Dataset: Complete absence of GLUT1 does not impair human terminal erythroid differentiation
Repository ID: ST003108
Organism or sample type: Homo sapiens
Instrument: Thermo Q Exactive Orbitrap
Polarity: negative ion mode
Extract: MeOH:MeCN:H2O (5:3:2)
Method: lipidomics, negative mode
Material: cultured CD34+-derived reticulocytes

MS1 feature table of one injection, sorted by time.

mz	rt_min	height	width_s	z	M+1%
156.1019	2.26	1.4e4	17	-	-
314.0786	2.26	1.4e4	7	-	-
210.9494	2.26	1.3e4	7	-	-
154.0975	2.26	1.2e4	5	-	-
504.3096	2.26	1.5e5	2	1	34
513.3100	2.26	1.5e5	2	-	-
557.3357	2.26	8.0e4	2	-	-
429.2857	2.26	6.1e4	3	-	-
424.1774	2.26	5.5e4	3	1	27
421.2028	2.26	5.1e4	2	-	-
136.0564	2.26	4.9e4	2	-	-
285.2435	2.26	4.5e4	6	-	-
267.2330	2.26	3.5e4	3	-	-
380.1475	2.26	2.5e4	2	-	-
652.3475	2.26	2.3e4	3	-	-
396.1425	2.26	2.3e4	3	-	-
183.0111	2.26	2.3e4	2	-	-
768.4468	2.26	2.1e4	3	-	-
449.3274	2.26	1.8e4	8	-	-
242.0053	2.26	1.6e4	14	-	-
1117.2110	2.26	1.5e4	16	-	-
153.0910	2.26	1.3e4	36	-	-
277.1445	2.26	1.3e4	6	-	-
157.0608	2.26	1.2e4	4	-	-
417.2107	2.27	8.7e4	4	1	30
606.3416	2.27	6.8e4	3	-	-
455.3381	2.27	4.4e4	2	-	-
445.2959	2.27	4.0e4	2	-	-
766.4032	2.27	3.3e4	2	-	-
355.2855	2.27	2.4e4	4	-	-
1028.1584	2.27	2.0e4	17	-	-
238.9125	2.27	1.9e4	38	-	-
246.8948	2.27	1.3e4	4	-	-
179.0553	2.27	1.2e4	5	-	-
224.1400	2.27	1.1e4	4	-	-
319.2312	2.28	1.8e5	4	1	17
448.2739	2.28	1.6e5	3	1	21
537.3222	2.28	1.1e5	3	1	42
552.2735	2.28	5.7e4	3	-	-
600.3185	2.28	4.9e4	3	-	-
465.3219	2.28	4.6e4	4	1	35
594.3415	2.28	4.4e4	3	-	-
571.3489	2.28	2.4e4	9	-	-
808.4261	2.28	2.0e4	3	-	-
357.1921	2.28	1.7e4	5	-	-
321.2197	2.29	5.6e4	5	-	-
297.1862	2.29	4.0e4	2	-	-
650.4042	2.29	3.1e4	2	-	-
572.3360	2.29	2.6e4	3	-	-
585.3049	2.29	2.4e4	3	-	-
1159.1679	2.29	1.5e4	8	-	-
476.2783	2.30	2.0e5	3	1	23
313.2386	2.30	8.4e4	4	-	-
597.3434	2.30	6.7e4	4	1	39
395.1715	2.30	4.0e4	2	-	-
536.3361	2.30	3.4e4	2	-	-
404.2570	2.30	1.8e4	5	-	-
298.0467	2.30	1.4e4	8	-	-
239.1397	2.30	1.4e4	6	-	-
257.1505	2.30	1.3e4	4	-	-
1093.6134	2.31	1.4e5	3	1	61
524.3357	2.31	1.0e5	5	1	51
666.3632	2.31	6.8e4	2	-	-
392.2573	2.31	6.5e4	11	-	-
568.9818	2.31	6.0e4	2	-	-
355.0891	2.31	4.5e4	2	-	-
504.2734	2.31	4.5e4	2	-	-
266.1034	2.31	4.0e4	3	-	-
629.0031	2.31	4.0e4	2	-	-
435.2512	2.31	3.8e4	4	-	-
462.2606	2.31	3.8e4	7	-	-
535.3044	2.31	3.3e4	6	-	-
201.0764	2.31	1.3e4	4	-	-
683.3916	2.31	1.8e5	3	1	50
275.2380	2.31	1.2e5	2	-	-
635.3360	2.31	9.7e4	3	-	-
339.2904	2.31	8.9e4	4	1	23
759.3420	2.31	7.2e4	2	1	59
402.2319	2.31	6.7e4	2	-	-
395.2078	2.31	6.7e4	3	-	-
743.3803	2.31	4.9e4	3	-	-
629.3691	2.31	4.6e4	2	-	-
628.3623	2.31	3.4e4	3	-	-
235.1336	2.31	3.2e4	80	-	-
692.4139	2.31	2.2e4	3	-	-
893.1568	2.31	1.4e4	4	-	-
141.0542	2.31	1.1e4	5	-	-
734.3885	2.32	3.2e4	3	-	-
177.9673	2.32	1.4e4	5	-	-
664.4199	2.33	1.7e5	2	1	47
740.4357	2.33	5.6e4	2	-	-
351.2214	2.33	5.1e4	2	-	-
720.4460	2.33	3.6e4	3	-	-
393.2629	2.33	3.2e4	4	-	-
602.3306	2.33	2.8e4	2	-	-
249.1857	2.33	2.5e4	6	-	-
333.2437	2.33	2.1e4	2	-	-
752.3989	2.33	1.8e4	2	-	-
460.3434	2.34	1.6e5	2	1	28
386.3277	2.34	6.9e4	2	-	-
